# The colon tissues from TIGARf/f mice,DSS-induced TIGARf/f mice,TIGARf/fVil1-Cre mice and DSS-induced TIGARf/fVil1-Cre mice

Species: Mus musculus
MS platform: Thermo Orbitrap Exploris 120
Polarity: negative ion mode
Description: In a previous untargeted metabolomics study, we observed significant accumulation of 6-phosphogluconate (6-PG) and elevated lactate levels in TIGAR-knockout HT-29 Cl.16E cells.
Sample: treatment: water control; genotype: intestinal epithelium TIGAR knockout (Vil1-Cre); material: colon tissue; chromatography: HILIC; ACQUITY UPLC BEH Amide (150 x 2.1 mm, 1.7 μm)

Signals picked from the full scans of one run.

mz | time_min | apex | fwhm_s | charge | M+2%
325.0653 | 3.71 | 7.3e5 | 3 | 1 | -
110.0251 | 3.71 | 6.6e5 | 1 | 1 | 7
153.0306 | 3.71 | 3.6e5 | 3 | - | -
189.0669 | 3.71 | 3.5e5 | 2 | 1 | -
152.0353 | 3.71 | 3.3e5 | 3 | 1 | -
367.0449 | 3.71 | 2.5e5 | 2 | 1 | -
111.0200 | 3.72 | 1.0e6 | 2 | 1 | 3
116.9285 | 3.72 | 3.0e5 | 4 | - | -
328.0397 | 3.72 | 2.2e5 | 2 | - | -
301.0208 | 3.72 | 1.8e5 | 3 | - | -
140.0353 | 3.72 | 1.6e5 | 2 | - | -
347.0470 | 3.72 | 1.5e5 | 3 | - | -
112.9856 | 3.72 | 7.2e5 | 4 | - | -
110.0248 | 3.72 | 6.2e5 | 3 | 1 | 8
357.0547 | 3.72 | 1.7e5 | 2 | - | -
94.9808 | 3.73 | 5.7e5 | 8 | - | -
225.1861 | 3.73 | 2.3e5 | 3 | - | -
302.0662 | 3.73 | 1.1e6 | 2 | 1 | 35
326.1107 | 3.73 | 9.7e5 | 3 | 1 | -
112.0517 | 3.74 | 8.0e5 | 2 | 1 | -
329.0851 | 3.74 | 1.7e5 | 2 | - | -
82.2773 | 3.74 | 4.8e5 | 1 | - | -
79.2752 | 3.74 | 3.4e5 | 1 | - | -
428.0864 | 3.75 | 5.0e5 | 11 | 1 | -
81.9470 | 3.75 | 4.0e5 | 1 | - | -
167.8369 | 3.76 | 5.9e5 | 3 | - | -
120.0316 | 3.76 | 4.1e5 | 12 | - | -
169.8340 | 3.77 | 7.4e5 | 3 | - | -
798.4495 | 3.77 | 1.6e5 | 3 | - | -
819.5236 | 3.77 | 1.6e5 | 3 | 1 | -
81.9471 | 3.77 | 7.8e5 | 1 | - | -
565.3624 | 3.77 | 3.4e5 | 3 | - | -
171.8310 | 3.77 | 2.9e5 | 3 | - | -
602.3461 | 3.77 | 2.5e5 | 3 | - | -
93.0207 | 3.77 | 2.5e5 | 35 | - | -
763.5088 | 3.77 | 1.7e5 | 3 | 1 | -
508.3403 | 3.77 | 1.5e5 | 3 | - | -
558.3333 | 3.77 | 1.4e5 | 3 | - | -
795.4324 | 3.77 | 1.3e5 | 3 | 1 | -
82.3891 | 3.78 | 8.6e5 | 2 | - | -
79.3869 | 3.78 | 6.3e5 | 3 | - | -
677.4951 | 3.78 | 4.4e5 | 3 | 1 | -
82.0586 | 3.78 | 3.1e5 | 3 | - | -
757.4228 | 3.78 | 2.7e5 | 3 | 1 | 89
723.5031 | 3.78 | 2.4e5 | 3 | 1 | -
203.0872 | 3.78 | 2.1e5 | 4 | - | -
585.3528 | 3.78 | 1.5e5 | 3 | - | -
79.4973 | 3.78 | 4.5e5 | 3 | - | -
825.4700 | 3.78 | 2.3e5 | 4 | 1 | -
79.6088 | 3.78 | 1.8e5 | 3 | - | -
82.5005 | 3.78 | 1.7e5 | 3 | - | -
538.3515 | 3.78 | 3.8e5 | 3 | 1 | -
199.1704 | 3.78 | 1.4e5 | 4 | - | -
813.5352 | 3.79 | 3.4e5 | 2 | 1 | -
580.3620 | 3.80 | 7.8e5 | 3 | 1 | -
232.9992 | 3.80 | 1.8e5 | 2 | - | -
92.9280 | 3.80 | 1.5e5 | 3 | - | -
658.3947 | 3.80 | 1.5e5 | 1 | - | -
220.0088 | 3.80 | 6.4e5 | 2 | - | -
119.9470 | 3.80 | 5.3e5 | 2 | - | -
207.9533 | 3.80 | 4.5e5 | 3 | - | -
293.0517 | 3.80 | 4.4e5 | 2 | - | -
129.0193 | 3.80 | 3.2e5 | 3 | - | -
167.8776 | 3.80 | 3.0e5 | 110 | - | -
92.0254 | 3.80 | 2.7e5 | 3 | - | -
192.9898 | 3.80 | 2.5e5 | 2 | - | -
217.0341 | 3.80 | 2.2e5 | 3 | - | -
315.0023 | 3.80 | 1.8e5 | 2 | - | -
250.9717 | 3.80 | 1.4e5 | 2 | - | -
293.0205 | 3.81 | 1.9e5 | 2 | - | -
610.4086 | 3.81 | 1.7e5 | 3 | - | -
136.0285 | 3.81 | 1.6e5 | 2 | - | -
121.9441 | 3.81 | 1.6e5 | 3 | - | -
579.3499 | 3.81 | 2.0e5 | 3 | - | -
136.8917 | 3.81 | 1.9e5 | 3 | - | -
101.0244 | 3.82 | 1.4e5 | 3 | - | -
608.3933 | 3.82 | 3.4e5 | 3 | 1 | -
630.3638 | 3.82 | 1.6e5 | 1 | - | -
578.3463 | 3.83 | 5.9e5 | 3 | - | -
557.3209 | 3.83 | 3.7e5 | 3 | - | -
530.3019 | 3.83 | 2.9e5 | 3 | - | -
197.8522 | 3.83 | 7.7e5 | 5 | - | -
195.8552 | 3.83 | 6.1e5 | 2 | - | -
199.8499 | 3.83 | 4.4e5 | 5 | 1 | 42
636.3491 | 3.83 | 2.8e5 | 3 | 1 | -
171.8344 | 3.83 | 2.0e5 | 2 | - | -
537.3309 | 3.84 | 6.9e5 | 3 | 1 | 5
480.3091 | 3.84 | 3.6e5 | 3 | - | -
82.2776 | 3.85 | 5.0e5 | 2 | - | -
606.3780 | 3.85 | 2.6e5 | 3 | 1 | -
596.3934 | 3.85 | 2.0e5 | 3 | - | -
626.3462 | 3.85 | 2.5e5 | 3 | 1 | 22
466.0904 | 3.86 | 1.8e5 | 2 | 2 | -
640.3363 | 3.86 | 1.7e5 | 3 | 1 | 33
552.3304 | 3.86 | 1.6e5 | 3 | 1 | -
508.3405 | 3.86 | 8.8e5 | 3 | 1 | 6
740.3695 | 3.86 | 2.4e5 | 3 | 1 | -
585.3523 | 3.87 | 8.8e5 | 3 | 1 | 6
664.3805 | 3.87 | 7.6e5 | 3 | 1 | 8
558.3336 | 3.87 | 7.3e5 | 3 | 1 | 34
604.3618 | 3.87 | 4.2e5 | 3 | 1 | -
610.3727 | 3.87 | 1.3e5 | 2 | 1 | -
245.8948 | 3.88 | 6.0e5 | 2 | - | -
563.3468 | 3.88 | 4.6e5 | 3 | 1 | -
216.8804 | 3.88 | 3.8e5 | 3 | - | -
116.9286 | 3.88 | 3.0e5 | 15 | - | -
163.8403 | 3.88 | 2.8e5 | 2 | - | -
583.3368 | 3.88 | 2.2e5 | 3 | 1 | -
556.3181 | 3.88 | 2.2e5 | 2 | - | -
190.8593 | 3.88 | 2.1e5 | 2 | - | -
662.3654 | 3.88 | 2.0e5 | 2 | 1 | -
144.8664 | 3.88 | 1.5e5 | 3 | - | -
192.8563 | 3.88 | 1.4e5 | 2 | - | -
222.8727 | 3.88 | 1.3e5 | 3 | - | -
191.8581 | 3.88 | 1.3e5 | 3 | - | -
176.8260 | 3.88 | 4.6e5 | 5 | - | -
506.3253 | 3.88 | 2.5e5 | 3 | 1 | -
165.8373 | 3.88 | 2.5e5 | 3 | - | -
218.8766 | 3.88 | 2.2e5 | 3 | - | -
268.9198 | 3.88 | 1.9e5 | 3 | - | -
146.8635 | 3.88 | 1.3e5 | 2 | - | -
189.8616 | 3.88 | 1.3e5 | 3 | - | -
561.3311 | 3.89 | 3.6e5 | 3 | 1 | -
123.9021 | 3.89 | 2.0e5 | 5 | - | -
131.0714 | 3.90 | 9.0e5 | 2 | 1 | -
464.3145 | 3.90 | 4.5e5 | 3 | 1 | -
504.3094 | 3.90 | 2.2e5 | 3 | 1 | -
526.3145 | 3.90 | 1.5e5 | 3 | 1 | 79
112.9856 | 3.90 | 7.2e5 | 9 | - | -
612.3051 | 3.90 | 3.0e5 | 3 | 1 | 35
392.1194 | 3.90 | 2.2e5 | 3 | - | -
582.3430 | 3.90 | 2.0e5 | 2 | - | -
713.3390 | 3.90 | 1.8e5 | 3 | - | -
470.3233 | 3.91 | 1.9e5 | 3 | - | -
171.9863 | 3.91 | 1.3e5 | 5 | - | -
696.3582 | 3.91 | 1.3e5 | 3 | 1 | -
129.0193 | 3.91 | 8.4e5 | 2 | 1 | -
238.9481 | 3.91 | 3.6e5 | 3 | - | -
211.9292 | 3.91 | 3.2e5 | 3 | - | -
425.1227 | 3.91 | 2.6e5 | 3 | - | -
729.4695 | 3.91 | 2.0e5 | 2 | 1 | 25
712.3354 | 3.92 | 5.7e5 | 3 | - | -
1049.6781 | 3.92 | 4.8e5 | 2 | - | -
191.0197 | 3.92 | 4.1e5 | 3 | - | -
498.3547 | 3.92 | 3.4e5 | 3 | 1 | 17
99.0087 | 3.92 | 3.0e5 | 2 | - | -
566.3832 | 3.92 | 2.9e5 | 3 | 1 | 26
652.3238 | 3.92 | 2.7e5 | 2 | 1 | -
639.3249 | 3.92 | 2.0e5 | 3 | - | -
341.0833 | 3.92 | 1.9e5 | 14 | - | -
171.0564 | 3.92 | 1.5e5 | 41 | - | -
120.0316 | 3.92 | 4.1e5 | 7 | - | -
524.2781 | 3.92 | 2.5e5 | 3 | 1 | -
718.3523 | 3.92 | 2.0e5 | 3 | - | -
756.4863 | 3.92 | 1.5e5 | 3 | - | -
514.3155 | 3.92 | 1.5e5 | 2 | - | -
94.9808 | 3.93 | 4.5e5 | 8 | - | -
513.3112 | 3.94 | 5.1e5 | 2 | - | -
500.2782 | 3.94 | 6.7e5 | 2 | 1 | -
171.8308 | 3.94 | 2.5e5 | 16 | - | -
191.8581 | 3.94 | 1.5e5 | 16 | - | -
460.2827 | 3.94 | 1.5e5 | 3 | 1 | -
245.8948 | 3.95 | 8.9e5 | 13 | - | -
169.8341 | 3.95 | 8.9e5 | 32 | - | -
167.8372 | 3.95 | 6.5e5 | 32 | - | -
216.8804 | 3.95 | 4.8e5 | 14 | - | -
540.3669 | 3.95 | 6.8e5 | 2 | 1 | 6
478.2937 | 3.95 | 5.2e5 | 3 | 1 | -
218.8766 | 3.95 | 2.8e5 | 15 | - | -
209.9491 | 3.96 | 8.8e5 | 13 | 1 | 15
171.8852 | 3.96 | 2.7e5 | 16 | - | -
217.8782 | 3.96 | 2.4e5 | 16 | - | -
189.8617 | 3.96 | 1.7e5 | 16 | - | -
209.0456 | 3.97 | 4.0e5 | 2 | 1 | -
452.2780 | 3.99 | 5.0e5 | 3 | 1 | -
216.7806 | 3.99 | 3.0e5 | 35 | - | -
212.7858 | 3.99 | 1.7e5 | 35 | - | -
528.3091 | 3.99 | 6.4e5 | 2 | 1 | -
120.0316 | 4.00 | 3.7e5 | 5 | - | -
526.2926 | 4.00 | 2.6e5 | 3 | 1 | -
87.0088 | 4.00 | 4.0e5 | 12 | - | -
112.9856 | 4.01 | 5.6e5 | 1 | - | -
218.7784 | 4.01 | 1.6e5 | 35 | - | -
504.3100 | 4.01 | 1.4e5 | 3 | 1 | -
885.5492 | 4.01 | 9.0e5 | 2 | 1 | 18
883.5338 | 4.01 | 4.4e5 | 2 | 1 | -
881.5182 | 4.02 | 1.5e5 | 2 | 1 | -
340.0799 | 4.02 | 8.2e5 | 6 | 1 | 31
502.2948 | 4.03 | 3.9e5 | 3 | 1 | -
370.0688 | 4.03 | 3.8e5 | 3 | 2 | -
304.1039 | 4.03 | 3.1e5 | 6 | 1 | -
741.1461 | 4.03 | 2.2e5 | 2 | 1 | 13
582.2816 | 4.03 | 1.7e5 | 2 | 1 | -
857.5182 | 4.03 | 6.9e5 | 2 | 1 | -
112.9856 | 4.03 | 5.8e5 | 2 | - | -
116.9286 | 4.03 | 3.1e5 | 11 | - | -
560.2973 | 4.04 | 1.5e5 | 2 | 1 | -
498.2624 | 4.04 | 1.4e5 | 2 | 1 | -
859.5326 | 4.05 | 3.3e5 | 3 | 1 | -
214.7832 | 4.05 | 3.5e5 | 35 | - | -
